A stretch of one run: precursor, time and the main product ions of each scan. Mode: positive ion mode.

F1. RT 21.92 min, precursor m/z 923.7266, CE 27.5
71.0854 <3>, 83.0852 <3>, 90.0909 <14>, 90.0941 <4>, 90.9762 <3>,
95.0817 <7>, 95.0850 <4>, 109.1005 <3>, 551.5042 <7>, 573.4863 <8>,
577.5197 <15>, 599.5016 <18>, 641.5400 <3>, 855.7419 <100>

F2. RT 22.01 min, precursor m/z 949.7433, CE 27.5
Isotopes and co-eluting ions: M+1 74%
81.0706 <3>, 83.0862 <3>, 90.0919 <11>, 90.9773 <3>, 95.0861 <3>,
97.9734 <4>, 109.1016 <2>, 577.5198 <9>, 597.4859 <4>, 599.5018 <11>,
601.5167 <3>, 603.5355 <7>, 625.5174 <11>, 881.7578 <100>

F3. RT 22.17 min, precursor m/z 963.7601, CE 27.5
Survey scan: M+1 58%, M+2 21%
81.0705 <2>, 83.0862 <3>, 90.0919 <8>, 90.9772 <2>, 95.0861 <3>,
97.1017 <2>, 591.5353 <10>, 603.5353 <5>, 613.5170 <14>, 625.5169 <7>,
895.7731 <100>

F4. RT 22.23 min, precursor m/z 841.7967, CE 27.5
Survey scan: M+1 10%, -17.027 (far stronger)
71.0869 <42>, 81.0713 <37>, 83.0869 <34>, 85.1026 <33>, 95.0869 <55>,
97.1026 <31>, 109.1025 <36>, 123.1182 <23>, 539.4950 <27>, 553.5107 <34>,
554.5137 <28>, 566.5231 <46>, 567.5265 <100>, 568.5294 <74>

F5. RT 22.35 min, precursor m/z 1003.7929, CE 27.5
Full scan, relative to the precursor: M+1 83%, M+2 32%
90.0914 <7>, 95.0855 <2>, 103.9780 <6>, 603.5355 <7>, 625.5173 <11>,
631.5666 <11>, 653.5485 <17>, 935.8051 <100>

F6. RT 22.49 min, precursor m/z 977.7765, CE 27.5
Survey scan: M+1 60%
83.0862 <2>, 90.0919 <10>, 90.9772 <3>, 95.0860 <3>, 101.0842 <2>,
101.0881 <4>, 577.5195 <6>, 599.5013 <9>, 605.5508 <7>, 625.5170 <3>,
627.5325 <10>, 631.5663 <5>, 653.5483 <8>, 909.7889 <100>

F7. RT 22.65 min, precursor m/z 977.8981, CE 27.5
90.0919 <15>, 90.9772 <2>, 95.0861 <2>, 101.0841 <2>, 101.0880 <4>,
265.2529 <2>, 603.5352 <7>, 605.5510 <11>, 625.5172 <11>, 627.5328 <16>,
909.7891 <100>

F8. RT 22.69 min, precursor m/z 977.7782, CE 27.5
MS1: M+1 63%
90.0919 <13>, 95.0860 <2>, 101.0841 <2>, 101.0879 <4>, 265.2528 <2>,
603.5350 <6>, 605.5508 <12>, 625.5169 <11>, 627.5325 <16>, 909.7889 <100>

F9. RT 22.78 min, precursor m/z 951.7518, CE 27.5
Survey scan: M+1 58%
81.0705 <2>, 83.0862 <2>, 90.0919 <12>, 90.9772 <3>, 95.0860 <3>,
109.1016 <3>, 577.5195 <7>, 579.5353 <7>, 599.5015 <11>, 601.5171 <7>,
605.5509 <8>, 627.5325 <11>, 883.7733 <100>

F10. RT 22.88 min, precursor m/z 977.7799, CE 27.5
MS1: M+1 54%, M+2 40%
90.0919 <8>, 95.0861 <2>, 101.0841 <2>, 101.0880 <4>, 603.5356 <7>,
605.5510 <11>, 625.5175 <11>, 627.5331 <15>, 909.7888 <100>

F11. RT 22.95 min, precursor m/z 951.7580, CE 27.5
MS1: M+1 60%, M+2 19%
90.0919 <9>, 90.9772 <3>, 95.0860 <3>, 577.5195 <8>, 579.5352 <6>,
599.5013 <11>, 601.5169 <8>, 605.5508 <7>, 627.5327 <9>, 883.7734 <100>

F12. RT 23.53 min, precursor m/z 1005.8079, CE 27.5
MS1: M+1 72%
90.0920 <15>, 90.9773 <2>, 95.0861 <3>, 605.5511 <5>, 625.5176 <3>,
627.5331 <8>, 631.5665 <5>, 633.5822 <6>, 653.5485 <8>, 655.5643 <8>,
937.8206 <100>

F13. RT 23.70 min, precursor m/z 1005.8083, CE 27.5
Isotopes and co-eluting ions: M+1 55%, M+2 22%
90.0919 <15>, 90.9772 <2>, 95.0861 <3>, 603.5353 <5>, 625.5172 <9>,
627.5338 <2>, 633.5820 <10>, 653.5486 <3>, 655.5641 <15>, 937.8205 <100>

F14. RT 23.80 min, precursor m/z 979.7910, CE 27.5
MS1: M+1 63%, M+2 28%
81.0706 <2>, 90.0920 <15>, 90.9773 <3>, 95.0861 <3>, 577.5197 <2>,
599.5015 <3>, 605.5510 <11>, 607.5667 <5>, 627.5330 <16>, 629.5485 <7>,
633.5822 <3>, 655.5643 <3>, 911.8051 <100>

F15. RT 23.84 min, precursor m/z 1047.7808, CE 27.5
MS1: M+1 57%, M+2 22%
81.0706 <2>, 95.0861 <2>, 109.1015 <2>, 599.5015 <3>, 605.5508 <13>,
607.5674 <5>, 627.5328 <17>, 629.5476 <6>, 633.5826 <2>, 655.5631 <2>,
911.8045 <100>

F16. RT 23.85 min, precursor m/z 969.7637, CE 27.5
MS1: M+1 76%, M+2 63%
69.0706 <2>, 80.9485 <100>, 81.0705 <2>, 83.0861 <2>, 95.0860 <3>,
97.1017 <3>, 605.5514 <6>, 607.5670 <3>, 627.5330 <9>, 629.5490 <3>,
911.8045 <64>

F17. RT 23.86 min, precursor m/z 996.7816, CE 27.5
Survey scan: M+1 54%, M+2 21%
80.9485 <6>, 81.0705 <3>, 83.0862 <3>, 95.0861 <4>, 107.9673 <18>,
109.1016 <3>, 599.5006 <2>, 605.5508 <10>, 607.5667 <5>, 627.5331 <14>,
629.5482 <6>, 675.6289 <4>, 911.8046 <100>, 938.8234 <4>

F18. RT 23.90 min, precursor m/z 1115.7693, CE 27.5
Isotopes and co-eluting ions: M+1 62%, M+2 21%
90.9772 <100>, 96.9636 <3>, 158.9643 <87>, 226.9517 <24>, 911.8047 <5>

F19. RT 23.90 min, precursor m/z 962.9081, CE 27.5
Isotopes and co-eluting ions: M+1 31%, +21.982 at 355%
67.0550 <2>, 74.0608 <2>, 74.0971 <100>, 81.0705 <3>, 83.0861 <2>,
95.0861 <4>, 109.1016 <2>, 663.6152 <2>

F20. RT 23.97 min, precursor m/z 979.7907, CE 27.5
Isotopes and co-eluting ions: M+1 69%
81.0706 <2>, 90.0919 <16>, 90.9772 <3>, 95.0860 <3>, 605.5508 <12>,
607.5663 <5>, 627.5327 <17>, 629.5483 <6>, 911.8046 <100>

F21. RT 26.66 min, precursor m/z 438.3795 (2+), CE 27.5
66.3160 <11>, 71.0863 <9>, 80.9485 <46>, 89.0603 <86>, 90.9772 <26>,
107.9672 <27>, 133.0861 <100>, 149.1176 <10>, 151.0968 <12>, 158.9642 <23>,
177.1124 <21>, 195.1226 <10>, 216.9229 <32>, 239.1490 <89>

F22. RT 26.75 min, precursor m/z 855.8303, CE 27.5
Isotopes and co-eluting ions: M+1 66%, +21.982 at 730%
71.0862 <3>, 98.9847 <100>, 116.9951 <3>, 159.0419 <29>, 577.5194 <3>,
599.5012 <3>

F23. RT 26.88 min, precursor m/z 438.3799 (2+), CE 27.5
66.3150 <11>, 80.9485 <29>, 89.0603 <77>, 90.9772 <22>, 107.9672 <22>,
133.0861 <100>, 149.1173 <14>, 151.0965 <11>, 158.9643 <18>, 177.1123 <19>,
195.1230 <8>, 216.9229 <27>, 226.9517 <8>, 239.1491 <88>

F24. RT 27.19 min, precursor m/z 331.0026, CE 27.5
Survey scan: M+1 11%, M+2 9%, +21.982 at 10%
80.9485 <7>, 96.9648 <2>, 98.9847 <100>, 100.9889 <3>, 116.9950 <2>,
159.0419 <28>, 174.9925 <4>, 176.9894 <9>, 178.9024 <3>, 237.0470 <2>

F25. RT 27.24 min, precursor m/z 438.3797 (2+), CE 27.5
65.6324 <28>, 80.9485 <38>, 89.0603 <83>, 90.9772 <19>, 107.9673 <20>,
133.0862 <100>, 149.1174 <15>, 151.0969 <10>, 158.9640 <13>, 177.1122 <19>,
195.1229 <11>, 216.9230 <32>, 226.9521 <6>, 239.1491 <75>

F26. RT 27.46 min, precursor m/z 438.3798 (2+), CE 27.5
66.3192 <7>, 80.9486 <35>, 89.0603 <81>, 90.9772 <20>, 107.0708 <6>,
107.9673 <19>, 133.0862 <100>, 149.1173 <15>, 151.0968 <11>, 158.9642 <17>,
177.1125 <20>, 195.1228 <6>, 216.9229 <28>, 239.1492 <76>

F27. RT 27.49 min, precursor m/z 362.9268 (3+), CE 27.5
85.1017 <2>, 89.0603 <9>, 90.9772 <100>, 96.9647 <5>, 133.0862 <5>,
139.0425 <6>, 149.0235 <4>, 158.9643 <97>, 195.1231 <4>, 226.9516 <20>,
251.0469 <7>, 311.1043 <2>

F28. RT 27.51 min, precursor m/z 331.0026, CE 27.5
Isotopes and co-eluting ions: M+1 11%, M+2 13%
80.9485 <5>, 98.9847 <100>, 100.9890 <3>, 116.9950 <4>, 135.0032 <3>,
159.0419 <29>, 174.9927 <4>, 176.9895 <8>, 178.9025 <3>, 237.0471 <2>

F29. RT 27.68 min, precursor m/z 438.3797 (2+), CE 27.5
66.0579 <15>, 80.9485 <31>, 89.0603 <72>, 90.9772 <22>, 96.9638 <7>,
107.9673 <20>, 133.0862 <100>, 149.1175 <11>, 158.9642 <19>, 177.1124 <15>,
195.1228 <9>, 216.9230 <26>, 226.9517 <7>, 239.1492 <79>

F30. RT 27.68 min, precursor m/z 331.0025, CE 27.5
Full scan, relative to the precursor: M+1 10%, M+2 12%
80.9485 <7>, 96.9651 <7>, 98.9847 <100>, 100.9889 <3>, 116.9952 <3>,
159.0419 <33>, 174.9923 <6>, 176.9894 <9>, 178.9024 <3>, 237.0473 <3>

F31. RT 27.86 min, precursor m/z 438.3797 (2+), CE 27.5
66.1345 <13>, 80.9485 <32>, 89.0603 <79>, 90.9772 <28>, 107.0707 <7>,
107.9672 <20>, 133.0861 <100>, 149.1173 <16>, 151.0968 <9>, 158.9642 <17>,
177.1125 <20>, 195.1230 <10>, 216.9226 <26>, 239.1491 <91>

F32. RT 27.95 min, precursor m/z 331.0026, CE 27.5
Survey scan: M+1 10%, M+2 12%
80.9485 <7>, 96.9639 <5>, 98.9848 <100>, 100.9890 <4>, 116.9952 <3>,
159.0420 <29>, 174.9926 <5>, 176.9895 <9>, 178.9021 <3>, 237.0473 <2>

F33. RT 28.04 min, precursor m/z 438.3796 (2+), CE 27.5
66.3195 <10>, 80.9485 <30>, 89.0603 <80>, 90.9772 <25>, 107.9674 <18>,
133.0862 <100>, 149.1175 <11>, 151.0967 <10>, 158.9643 <21>, 177.1124 <20>,
195.1232 <8>, 216.9230 <30>, 226.9519 <9>, 239.1492 <79>

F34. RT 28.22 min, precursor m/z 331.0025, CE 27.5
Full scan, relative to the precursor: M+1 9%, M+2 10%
80.9485 <5>, 96.9640 <3>, 98.9847 <100>, 100.9888 <3>, 116.9952 <3>,
159.0418 <28>, 174.9923 <4>, 176.9894 <10>, 178.9022 <3>, 237.0470 <2>

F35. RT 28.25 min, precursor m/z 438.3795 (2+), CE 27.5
66.3191 <12>, 80.9485 <32>, 89.0603 <75>, 90.9773 <22>, 107.0708 <6>,
107.9672 <18>, 133.0861 <100>, 149.1173 <12>, 151.0968 <8>, 158.9643 <14>,
177.1124 <17>, 195.1229 <6>, 216.9229 <21>, 239.1492 <76>

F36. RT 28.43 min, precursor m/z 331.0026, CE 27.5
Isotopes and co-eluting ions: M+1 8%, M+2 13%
80.9486 <4>, 98.9847 <100>, 100.9890 <3>, 116.9952 <3>, 159.0419 <30>,
174.9922 <6>, 176.9893 <8>, 178.9022 <3>, 237.0471 <2>

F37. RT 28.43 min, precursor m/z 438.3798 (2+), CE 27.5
65.5248 <27>, 80.9485 <37>, 89.0603 <75>, 90.9772 <28>, 107.9672 <19>,
133.0862 <100>, 149.1175 <10>, 158.9644 <27>, 177.1125 <24>, 195.1226 <11>,
216.9227 <30>, 226.9518 <9>, 239.1492 <78>, 243.9416 <10>

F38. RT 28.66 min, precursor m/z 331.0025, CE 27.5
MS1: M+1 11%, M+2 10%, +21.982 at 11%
80.9485 <6>, 98.9847 <100>, 116.9951 <2>, 135.0030 <3>, 159.0419 <29>,
174.9924 <5>, 176.9895 <10>, 178.9025 <3>

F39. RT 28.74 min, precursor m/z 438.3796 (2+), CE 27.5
80.9485 <35>, 89.0603 <74>, 90.9773 <28>, 96.9636 <13>, 107.9672 <18>,
133.0862 <100>, 149.1176 <12>, 151.0967 <11>, 158.9643 <20>, 175.9545 <7>,
177.1124 <20>, 216.9229 <28>, 226.9522 <7>, 239.1492 <76>

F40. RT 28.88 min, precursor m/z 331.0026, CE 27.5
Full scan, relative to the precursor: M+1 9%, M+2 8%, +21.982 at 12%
80.9485 <6>, 98.9847 <100>, 116.9952 <2>, 159.0419 <28>, 174.9924 <5>,
176.9894 <10>, 178.9023 <3>, 237.0475 <2>

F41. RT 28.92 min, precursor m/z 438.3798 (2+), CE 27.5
65.5020 <23>, 65.5039 <9>, 80.9485 <34>, 89.0603 <84>, 90.9772 <25>,
96.9634 <11>, 107.9672 <25>, 133.0862 <100>, 149.1175 <13>, 151.0967 <10>,
158.9643 <20>, 177.1125 <18>, 216.9232 <29>, 239.1492 <82>

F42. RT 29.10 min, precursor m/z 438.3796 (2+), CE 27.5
80.9485 <35>, 89.0603 <69>, 90.9772 <25>, 96.9649 <17>, 107.9673 <25>,
133.0861 <100>, 149.1176 <11>, 151.0966 <9>, 158.9642 <21>, 177.1123 <14>,
195.1230 <8>, 216.9230 <33>, 226.9520 <8>, 239.1490 <65>

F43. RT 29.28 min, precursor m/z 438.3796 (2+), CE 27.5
66.1369 <16>, 80.9485 <37>, 89.0603 <75>, 90.9772 <30>, 107.0708 <8>,
107.9673 <25>, 133.0862 <100>, 149.1174 <12>, 151.0966 <13>, 158.9643 <19>,
177.1123 <17>, 195.1231 <8>, 216.9229 <34>, 239.1491 <76>

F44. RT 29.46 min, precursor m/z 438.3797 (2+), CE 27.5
66.3211 <8>, 80.9485 <40>, 89.0603 <71>, 90.9772 <26>, 107.9672 <25>,
133.0862 <100>, 149.1175 <11>, 151.0966 <8>, 158.9643 <20>, 177.1123 <17>,
216.9229 <24>, 226.9519 <11>, 239.1491 <68>, 243.9423 <8>

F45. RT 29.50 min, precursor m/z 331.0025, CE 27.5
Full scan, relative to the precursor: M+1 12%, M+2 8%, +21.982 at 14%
80.9484 <5>, 96.9641 <2>, 98.9847 <100>, 116.9951 <3>, 159.0419 <32>,
174.9923 <5>, 176.9893 <11>, 178.9022 <3>, 237.0473 <3>

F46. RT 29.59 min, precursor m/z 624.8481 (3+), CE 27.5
158.9643 <22>, 167.0556 <5>, 198.9568 <10>, 216.9229 <75>, 221.0843 <4>,
225.0431 <15>, 226.9517 <100>, 239.0952 <24>, 240.0951 <6>, 281.1426 <4>,
295.1039 <8>, 299.0624 <8>, 352.8975 <15>, 589.5213 <3>

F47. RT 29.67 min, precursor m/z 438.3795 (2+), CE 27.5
66.3213 <14>, 80.9485 <41>, 89.0603 <91>, 90.9772 <32>, 107.9672 <24>,
133.0862 <100>, 149.1174 <12>, 151.0967 <11>, 158.9642 <21>, 177.1124 <19>,
195.1230 <10>, 216.9228 <33>, 226.9515 <10>, 239.1491 <85>

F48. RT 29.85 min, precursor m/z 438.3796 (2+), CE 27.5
66.3208 <11>, 80.9485 <45>, 89.0604 <80>, 90.9773 <28>, 107.9673 <23>,
133.0862 <100>, 149.1175 <14>, 151.0966 <13>, 158.9644 <23>, 177.1124 <19>,
195.1230 <9>, 216.9229 <40>, 226.9515 <13>, 239.1492 <77>

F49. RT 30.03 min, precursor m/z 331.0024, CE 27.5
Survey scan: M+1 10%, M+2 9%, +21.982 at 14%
80.9485 <6>, 96.9625 <3>, 96.9660 <2>, 98.9847 <100>, 100.9889 <3>,
116.9951 <3>, 135.0032 <2>, 159.0419 <28>, 174.9925 <4>, 176.9894 <11>,
178.9021 <3>, 237.0472 <3>

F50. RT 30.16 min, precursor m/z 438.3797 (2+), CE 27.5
66.3190 <10>, 80.9485 <36>, 89.0603 <72>, 90.9772 <39>, 107.9673 <27>,
133.0862 <100>, 149.1176 <9>, 151.0967 <10>, 158.9643 <22>, 177.1124 <17>,
195.1229 <8>, 216.9230 <38>, 226.9517 <11>, 239.1492 <83>

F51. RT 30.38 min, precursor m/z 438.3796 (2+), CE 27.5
65.5655 <20>, 80.9485 <39>, 89.0603 <79>, 90.9772 <34>, 107.9673 <22>,
133.0862 <100>, 149.1173 <13>, 151.0967 <12>, 158.9642 <20>, 177.1123 <18>,
195.1229 <10>, 216.9230 <40>, 226.9520 <12>, 239.1492 <71>

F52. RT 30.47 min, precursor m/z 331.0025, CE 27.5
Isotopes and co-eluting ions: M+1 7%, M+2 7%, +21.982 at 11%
80.9485 <5>, 96.9635 <2>, 98.9847 <100>, 100.9889 <3>, 116.9951 <3>,
135.0031 <2>, 159.0419 <29>, 174.9923 <5>, 176.9894 <10>, 178.9021 <3>,
237.0473 <2>

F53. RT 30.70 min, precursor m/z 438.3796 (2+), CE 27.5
66.3201 <14>, 80.9485 <40>, 89.0603 <88>, 90.9772 <39>, 107.9673 <28>,
133.0862 <100>, 149.1174 <14>, 158.9643 <28>, 175.9546 <11>, 177.1124 <19>,
195.1229 <13>, 216.9230 <41>, 226.9517 <11>, 239.1492 <87>

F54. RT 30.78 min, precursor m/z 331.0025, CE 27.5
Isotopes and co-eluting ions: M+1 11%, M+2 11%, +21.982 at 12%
80.9485 <6>, 96.9636 <2>, 98.9847 <100>, 100.9891 <2>, 116.9952 <3>,
135.0030 <2>, 159.0419 <29>, 174.9924 <5>, 176.9894 <11>, 178.9021 <4>,
237.0468 <2>

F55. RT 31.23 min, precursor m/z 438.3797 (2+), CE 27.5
80.9485 <40>, 89.0603 <80>, 90.9772 <32>, 107.9672 <21>, 133.0862 <100>,
149.1175 <14>, 151.0968 <11>, 158.9642 <20>, 177.1124 <21>, 195.1233 <9>,
216.9229 <40>, 226.9518 <8>, 239.1491 <81>, 243.9418 <7>

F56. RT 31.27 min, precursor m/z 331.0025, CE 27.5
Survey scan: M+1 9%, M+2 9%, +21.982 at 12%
80.9485 <5>, 98.9847 <100>, 100.9889 <2>, 116.9951 <4>, 135.0031 <2>,
159.0419 <30>, 174.9924 <4>, 176.9895 <9>, 178.9023 <3>

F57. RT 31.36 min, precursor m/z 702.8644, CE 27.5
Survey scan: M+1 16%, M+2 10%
89.0603 <6>, 90.9771 <14>, 96.9628 <4>, 133.0861 <5>, 158.9642 <22>,
226.9517 <100>, 362.9268 <3>

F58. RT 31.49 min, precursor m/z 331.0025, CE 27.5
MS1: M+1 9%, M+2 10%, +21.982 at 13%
80.9484 <5>, 96.9637 <3>, 98.9847 <100>, 100.9890 <2>, 135.0031 <2>,
159.0419 <26>, 174.9925 <4>, 176.9895 <8>, 237.0473 <3>

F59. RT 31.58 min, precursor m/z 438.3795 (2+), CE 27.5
66.3186 <11>, 80.9485 <44>, 89.0603 <77>, 90.9772 <33>, 107.9672 <21>,
133.0862 <100>, 149.1175 <14>, 151.0965 <10>, 158.9642 <23>, 177.1124 <18>,
195.1230 <8>, 216.9229 <31>, 226.9517 <11>, 239.1491 <77>

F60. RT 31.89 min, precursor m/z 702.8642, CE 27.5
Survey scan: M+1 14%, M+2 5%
89.0603 <6>, 90.9771 <13>, 96.9645 <6>, 133.0861 <4>, 158.9643 <26>,
226.9517 <100>, 294.9397 <2>, 362.9266 <4>

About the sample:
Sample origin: Homo sapiens
MS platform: Thermo Q Exactive Orbitrap
Extract: hexane phase (neutral lipids)
Clinical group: healthy
Material: adipose tissue
Run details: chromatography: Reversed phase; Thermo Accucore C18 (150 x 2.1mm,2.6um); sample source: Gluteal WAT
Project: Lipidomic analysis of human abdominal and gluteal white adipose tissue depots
